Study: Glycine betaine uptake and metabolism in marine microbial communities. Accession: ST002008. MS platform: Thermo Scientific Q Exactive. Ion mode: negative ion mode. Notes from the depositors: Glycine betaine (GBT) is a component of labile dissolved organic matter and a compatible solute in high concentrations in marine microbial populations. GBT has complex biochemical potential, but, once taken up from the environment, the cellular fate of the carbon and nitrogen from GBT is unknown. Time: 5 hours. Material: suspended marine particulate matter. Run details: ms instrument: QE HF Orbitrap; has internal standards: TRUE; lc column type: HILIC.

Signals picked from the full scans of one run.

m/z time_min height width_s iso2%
60.9957 11.28 7.2e6 23 -
106.0398 11.34 7.6e6 8 -
107.0351 11.34 2.4e6 7 -
145.0509 11.34 1.3e6 6 -
132.0555 11.36 1.7e6 7 -
60.9828 11.36 1.4e6 22 -
60.0079 11.37 2.0e6 11 -
61.0005 11.48 1.6e6 15 -
62.9960 11.51 8.0e6 227 -
60.0079 11.51 2.2e6 34 -
60.9879 11.56 7.5e6 6 -
61.0165 11.59 1.3e6 4 -
60.9666 11.61 1.7e6 5 -
351.0409 11.62 1.3e6 15 -
61.0034 11.67 1.2e6 5 -
94.9793 11.70 3.2e6 21 -
60.9957 11.77 7.2e6 43 -
60.9832 11.77 1.4e6 22 -
317.0546 11.78 1.4e6 9 -
146.0448 11.80 8.1e6 11 -
61.0009 11.86 1.2e6 3 -
353.1490 11.89 4.4e6 13 -
61.0003 11.90 1.5e6 52 -
121.0431 12.04 1.3e6 4 -
61.0007 12.06 1.3e6 9 -
121.0432 12.13 5.1e6 10 -
60.9829 12.13 1.5e6 18 -
65.0132 12.15 1.4e6 4 -
83.0238 12.16 1.5e6 6 -
65.0132 12.36 1.3e6 4 -
60.9831 12.36 1.3e6 15 -
106.0398 12.41 1.1e7 4 -
107.0351 12.41 3.9e6 4 -
132.0555 12.41 2.1e6 4 -
109.0395 12.41 1.9e6 6 -
145.0508 12.41 1.5e6 4 -
91.0289 12.41 1.4e6 6 -
131.0352 12.41 1.3e6 4 -
130.0399 12.41 1.2e6 4 -
165.0184 12.51 2.4e6 11 -
60.9667 12.51 1.5e6 8 -
61.0167 12.51 1.2e6 6 -
60.9830 12.54 1.4e6 7 -
60.9824 12.61 1.2e6 6 -
60.9957 12.70 6.9e6 20 -
60.0079 12.70 1.9e6 96 -
60.9878 12.73 6.9e6 73 -
60.9831 12.74 1.4e6 15 -
133.0131 12.74 1.4e6 14 -
353.1491 12.76 3.4e6 12 -
106.0398 12.81 1.8e7 4 -
107.0351 12.81 5.7e6 4 -
109.0395 12.81 4.2e6 4 -
83.0238 12.81 4.2e6 4 -
132.0556 12.81 3.3e6 4 -
145.0510 12.81 2.9e6 4 -
65.0132 12.81 2.9e6 4 -
91.0289 12.81 2.5e6 4 -
92.0241 12.81 1.9e6 4 -
66.0085 12.81 1.8e6 7 -
68.0129 12.81 1.7e6 4 -
148.0506 12.81 1.7e6 4 -
122.0348 12.81 1.6e6 4 -
163.0616 12.81 1.5e6 4 -
120.0555 12.81 1.4e6 4 -
136.0505 12.81 1.3e6 4 -
171.0668 12.81 1.3e6 4 -
82.0398 12.81 1.2e6 4 -
157.0511 12.81 1.2e6 4 -
106.0398 12.90 1.6e7 5 2
107.0351 12.90 5.9e6 5 -
109.0395 12.90 3.6e6 4 -
132.0556 12.90 3.4e6 5 -
145.0509 12.90 2.7e6 4 -
91.0289 12.90 2.1e6 5 -
136.0505 12.90 1.8e6 4 -
131.0352 12.90 1.7e6 5 -
148.0505 12.90 1.6e6 5 -
122.0348 12.90 1.6e6 4 -
121.0507 12.90 1.6e6 5 -
159.0666 12.90 1.5e6 4 -
120.0555 12.90 1.5e6 5 -
163.0615 12.90 1.5e6 5 -
157.0510 12.90 1.5e6 5 -
134.0348 12.90 1.5e6 4 -
171.0667 12.90 1.5e6 4 -
130.0399 12.90 1.3e6 6 -
118.0398 12.90 1.3e6 5 -
92.0241 12.90 1.3e6 7 -
105.0446 12.90 1.2e6 5 -
65.0132 12.94 1.5e6 6 -
90.9701 12.99 1.3e6 167 -
60.9831 13.01 1.3e6 19 -
61.9953 13.16 8.1e6 4 -
60.9667 13.21 1.3e6 6 -
60.9830 13.32 1.4e6 10 -
61.9870 13.39 3.6e6 38 -
66.0085 13.39 2.6e6 7 -
61.0012 13.39 1.2e6 10 -
60.9831 13.56 1.2e6 11 -
106.0398 13.63 2.1e7 4 -
107.0351 13.63 6.2e6 4 -
109.0395 13.63 5.3e6 4 -
83.0238 13.63 4.8e6 4 -
132.0556 13.63 3.9e6 4 -
91.0289 13.63 3.3e6 4 -
145.0509 13.63 3.0e6 4 -
65.0132 13.63 2.5e6 7 -
148.0505 13.63 2.1e6 4 -
163.0615 13.63 2.1e6 4 -
68.0129 13.63 2.0e6 4 -
92.0241 13.63 1.8e6 4 -
136.0505 13.63 1.7e6 4 -
131.0351 13.63 1.7e6 4 -
120.0555 13.63 1.7e6 4 -
121.0507 13.63 1.6e6 4 -
122.0347 13.63 1.6e6 5 -
105.0446 13.63 1.5e6 4 -
150.0662 13.63 1.5e6 4 -
66.0085 13.63 1.5e6 4 -
171.0667 13.63 1.5e6 4 -
130.0399 13.63 1.5e6 4 -
82.0398 13.63 1.5e6 4 -
82.0285 13.63 1.4e6 4 -
157.0510 13.63 1.4e6 4 -
123.0552 13.63 1.3e6 4 -
134.0348 13.63 1.3e6 4 -
107.0238 13.63 1.2e6 4 -
159.0666 13.63 1.2e6 5 -
133.0508 13.63 1.2e6 5 -
140.9763 13.64 8.6e6 4 -
95.9829 13.64 3.8e6 4 -
60.9825 13.67 1.2e6 13 -
60.9957 13.74 7.4e6 50 -
60.9667 13.74 1.9e6 10 -
60.0079 13.74 1.9e6 84 -
96.9085 13.74 1.3e6 10 -
216.9088 13.77 4.1e6 17 -
79.9560 13.77 3.6e6 14 -
109.0394 13.77 2.9e6 4 -
145.0509 13.77 1.9e6 7 -
60.9830 13.77 1.6e6 19 -
80.9638 13.77 1.2e6 31 -
96.9588 13.80 8.3e8 15 5
97.9582 13.80 6.5e6 15 -
195.9262 13.80 2.2e6 14 -
176.9160 13.80 1.5e6 14 -
330.8417 13.80 1.4e6 12 -
194.9267 13.81 1.5e8 14 -
196.9226 13.81 1.4e7 14 -
314.8643 13.81 3.0e6 15 -
196.9304 13.81 2.5e6 14 -
118.0398 13.81 1.2e6 8 -
96.9763 13.83 1.3e6 14 -
60.9918 13.85 7.6e8 502 1
216.8964 13.89 1.2e6 21 26
136.9389 13.96 1.4e6 25 -
106.0398 13.97 7.6e6 8 -
107.0351 13.97 2.4e6 8 -
83.0238 13.97 2.1e6 4 -
109.0395 13.97 2.0e6 5 -
65.0132 13.97 1.6e6 4 -
118.9408 13.97 1.5e6 26 -
61.0165 13.97 1.3e6 11 -
91.0289 13.97 1.2e6 5 -
88.9868 14.04 2.2e6 17 -
60.9957 14.10 7.1e6 26 -
60.9828 14.20 1.3e6 14 -
80.9639 14.24 1.2e6 107 -
90.9701 14.29 1.3e6 38 -
61.0006 14.40 1.5e6 24 -
60.9957 14.52 6.6e6 13 -
60.9667 14.58 1.2e6 21 -
107.0350 14.65 3.4e6 15 -
132.0556 14.65 2.2e6 5 -
145.0509 14.66 1.5e6 5 -
60.9831 14.74 1.3e6 10 -
90.9701 14.76 1.3e6 15 -
60.9830 14.79 1.2e6 6 -
107.0350 14.85 3.7e6 6 -
145.0509 14.85 2.0e6 7 -
91.0289 14.85 1.7e6 7 -
68.0129 14.85 1.6e6 6 -
92.0241 14.85 1.4e6 6 -
66.0084 14.85 1.3e6 4 -
106.0398 14.89 1.2e7 7 -
83.0238 14.89 3.7e6 6 -
109.0395 14.89 3.5e6 6 -
65.0132 14.89 2.3e6 6 -
136.0505 14.89 1.2e6 6 -
148.0506 14.89 1.2e6 6 -
60.9666 14.90 1.3e6 9 -
60.9957 14.98 7.0e6 110 -
60.9878 15.00 7.4e6 96 -
90.9701 15.06 1.4e6 13 -
60.9829 15.09 1.3e6 8 -
106.0398 15.17 1.0e7 5 -
107.0350 15.17 4.0e6 4 -
132.0556 15.17 2.6e6 4 -
145.0509 15.17 1.5e6 5 -
61.0005 15.17 1.5e6 19 -
118.0399 15.17 1.2e6 4 -
65.0132 15.19 2.0e6 4 -
60.9830 15.20 1.3e6 7 -
90.9701 15.38 1.4e6 23 -
60.0079 15.44 2.0e6 59 -
60.9828 15.44 1.3e6 7 -
66.0084 15.52 6.9e6 4 -
96.9588 15.52 3.1e6 4 -
83.0238 15.52 3.1e6 6 -
65.0132 15.52 2.4e6 5 -
68.0129 15.52 1.2e6 6 -
92.0241 15.52 1.2e6 6 -
106.0398 15.54 9.9e6 7 -
107.0351 15.54 3.7e6 7 -
109.0395 15.54 2.7e6 7 -
132.0556 15.54 2.0e6 7 -
145.0509 15.54 1.8e6 6 -
91.0289 15.54 1.6e6 12 -
136.0505 15.54 1.3e6 6 -
61.0004 15.54 1.3e6 19 -
131.0351 15.54 1.2e6 6 -
60.9830 15.65 1.3e6 9 -
65.0132 15.82 2.3e6 8 -
131.0352 15.82 1.4e6 8 -
60.9829 15.82 1.4e6 8 -
136.0505 15.82 1.3e6 9 -
66.0085 15.82 1.3e6 6 -
68.0129 15.82 1.3e6 11 -
148.0506 15.82 1.2e6 9 -
60.9667 15.85 1.2e6 20 -
90.9701 15.90 1.4e6 30 -
61.0003 15.90 1.3e6 16 -
60.9878 15.96 7.1e6 94 -
60.9829 16.09 1.3e6 19 -
106.0398 16.11 1.2e7 8 -
107.0351 16.11 3.9e6 5 -
109.0395 16.11 3.6e6 8 -
83.0238 16.11 3.0e6 8 -
132.0556 16.11 2.4e6 7 -
91.0289 16.11 1.9e6 7 -
145.0509 16.11 1.8e6 5 -
92.0241 16.11 1.5e6 5 -
68.0129 16.11 1.5e6 5 -
163.0615 16.11 1.5e6 4 -
136.0505 16.11 1.4e6 4 -
148.0506 16.11 1.3e6 5 -
122.0348 16.11 1.2e6 4 -
60.9665 16.12 1.2e6 8 -
106.0398 16.20 1.1e7 5 -
107.0351 16.20 3.4e6 5 -
132.0555 16.20 1.9e6 5 -
91.0289 16.20 1.7e6 5 -
109.0395 16.22 2.9e6 5 -
145.0508 16.22 1.8e6 5 -
61.9870 16.26 1.6e6 8 -
83.0238 16.30 3.4e6 4 -
68.0129 16.30 1.3e6 5 -
60.9831 16.31 1.3e6 11 -
60.0079 16.38 2.0e6 25 -
61.0009 16.41 1.3e6 5 -
90.9701 16.56 1.5e6 31 -
60.9957 16.66 7.1e6 46 -
132.0555 16.67 2.1e6 10 -
60.9666 16.69 1.5e6 10 -
145.0509 16.78 1.3e6 9 -
90.9701 16.80 1.5e6 21 -
61.0004 16.80 1.3e6 62 -
60.9829 16.89 1.3e6 29 -
106.0398 17.00 1.2e7 5 1
109.0395 17.00 4.0e6 5 -
107.0351 17.00 3.6e6 5 -
83.0238 17.00 3.5e6 5 -
145.0509 17.00 1.9e6 5 -
132.0556 17.00 1.9e6 12 -
68.0129 17.00 1.6e6 4 -
136.0505 17.00 1.6e6 4 -
122.0348 17.00 1.4e6 4 -
148.0506 17.00 1.4e6 4 -
92.0242 17.00 1.3e6 5 -
163.0616 17.00 1.3e6 4 -
66.0085 17.00 1.2e6 5 -
90.9701 17.08 1.4e6 6 -
74.9925 17.10 1.5e6 183 -
61.0004 17.11 1.3e6 61 -
60.9832 17.14 1.2e6 13 -
60.9667 17.16 1.3e6 5 -
122.0347 17.19 1.2e6 4 -
83.0238 17.27 4.1e6 4 -
65.0132 17.27 2.3e6 4 -
68.0129 17.27 1.6e6 4 -
60.9831 17.36 1.3e6 13 -
90.9701 17.46 1.5e6 32 -
60.9957 17.49 6.2e6 26 -
60.9830 17.54 1.4e6 8 -
107.0351 17.60 2.8e6 8 -
60.9879 17.62 6.3e6 76 -
60.9833 17.62 1.3e6 13 -
76.9867 17.62 1.2e6 10 -
90.9701 17.68 1.7e6 9 -
61.0007 17.69 1.2e6 15 -
132.0556 17.71 2.5e6 9 -
163.0615 17.71 1.2e6 9 -
106.0398 17.73 1.3e7 9 1
107.0351 17.73 5.0e6 9 -
83.0238 17.73 4.3e6 5 -
109.0395 17.73 3.9e6 6 -
145.0508 17.73 2.9e6 5 -
91.0289 17.73 2.0e6 5 -
65.0132 17.73 1.9e6 6 -
122.0348 17.73 1.7e6 5 -
68.0129 17.73 1.6e6 5 -
148.0505 17.73 1.5e6 9 -
92.0241 17.73 1.5e6 6 -
66.0085 17.73 1.4e6 4 -
134.0348 17.73 1.4e6 5 -
136.0505 17.73 1.3e6 6 -
60.9827 17.77 1.3e6 8 -
131.0352 17.80 1.3e6 5 -
83.0238 17.88 3.1e6 12 -
60.9832 17.90 1.2e6 21 -
68.0129 17.93 1.2e6 12 -
90.9701 17.96 1.7e6 14 -
106.0398 18.12 1.4e7 4 -
107.0351 18.12 4.9e6 4 -
83.0238 18.12 4.6e6 4 -
109.0395 18.12 4.6e6 4 -
91.0289 18.12 2.5e6 4 -
65.0132 18.12 2.5e6 4 -
132.0556 18.12 2.4e6 4 -
145.0509 18.12 2.3e6 4 -
92.0241 18.12 1.9e6 4 -
136.0505 18.12 1.8e6 4 -
68.0129 18.12 1.8e6 4 -
148.0506 18.12 1.7e6 4 -
122.0347 18.12 1.5e6 4 -
131.0351 18.12 1.5e6 4 -
163.0615 18.12 1.4e6 4 -
134.0348 18.12 1.3e6 4 -
66.0084 18.12 1.2e6 4 -
60.9829 18.24 1.3e6 8 -
60.9957 18.27 7.0e6 37 -
60.9830 18.38 1.3e6 19 -
90.9701 18.42 1.6e6 22 -
106.0398 18.57 1.1e7 12 -
107.0351 18.57 4.5e6 4 -
109.0395 18.57 3.8e6 4 -
83.0238 18.57 3.2e6 4 -
132.0556 18.57 2.6e6 4 -
145.0509 18.57 2.4e6 4 -
136.0505 18.57 1.8e6 4 -
148.0506 18.57 1.6e6 4 -
68.0129 18.57 1.5e6 4 -
92.0241 18.57 1.5e6 4 -
122.0347 18.57 1.4e6 4 -
66.0085 18.57 1.3e6 8 -
163.0616 18.57 1.2e6 4 -
134.0348 18.57 1.2e6 4 -
60.9667 18.68 1.4e6 4 -
90.9701 18.73 1.7e6 37 -
60.9829 18.87 1.3e6 13 -
60.9957 18.93 6.8e6 45 -
109.0395 19.03 1.8e6 9 -
60.9667 19.06 1.6e6 4 -
61.0005 19.09 1.3e6 28 -
106.0398 19.16 8.5e6 11 -
83.0238 19.16 3.5e6 6 -
109.0395 19.16 2.9e6 8 -
145.0509 19.16 1.5e6 11 -
68.0129 19.16 1.4e6 5 -
136.0505 19.16 1.2e6 7 -
60.9830 19.17 1.2e6 9 -
60.9878 19.22 6.8e6 11 -
90.9701 19.25 1.7e6 12 -
60.9667 19.27 1.2e6 19 -
60.9878 19.33 6.3e6 5 -
60.0079 19.35 2.1e6 100 -
90.9701 19.44 1.7e6 11 -
60.9666 19.52 1.4e6 8 -
61.0166 19.54 1.4e6 5 -
60.9957 19.58 6.3e6 22 -
60.9878 19.66 5.9e6 16 -
60.0079 19.69 1.7e6 21 -
90.9701 19.69 1.7e6 10 -
83.0238 19.74 2.5e6 11 -
109.0395 19.74 2.5e6 12 -
60.9879 19.85 6.6e6 23 -
60.9828 19.87 1.2e6 4 -
90.9701 19.90 1.8e6 9 -
83.0238 19.93 2.6e6 6 -
60.0079 19.93 1.8e6 12 -
60.9667 19.93 1.8e6 6 -
83.0238 20.04 2.7e6 10 -
90.9701 20.04 1.9e6 19 -
60.9832 20.10 1.3e6 14 -
90.9701 20.31 2.1e6 13 -
60.9666 20.31 1.6e6 5 -
132.0556 20.32 2.0e6 27 -
60.9829 20.32 1.3e6 8 -
107.0351 20.35 3.7e6 27 -
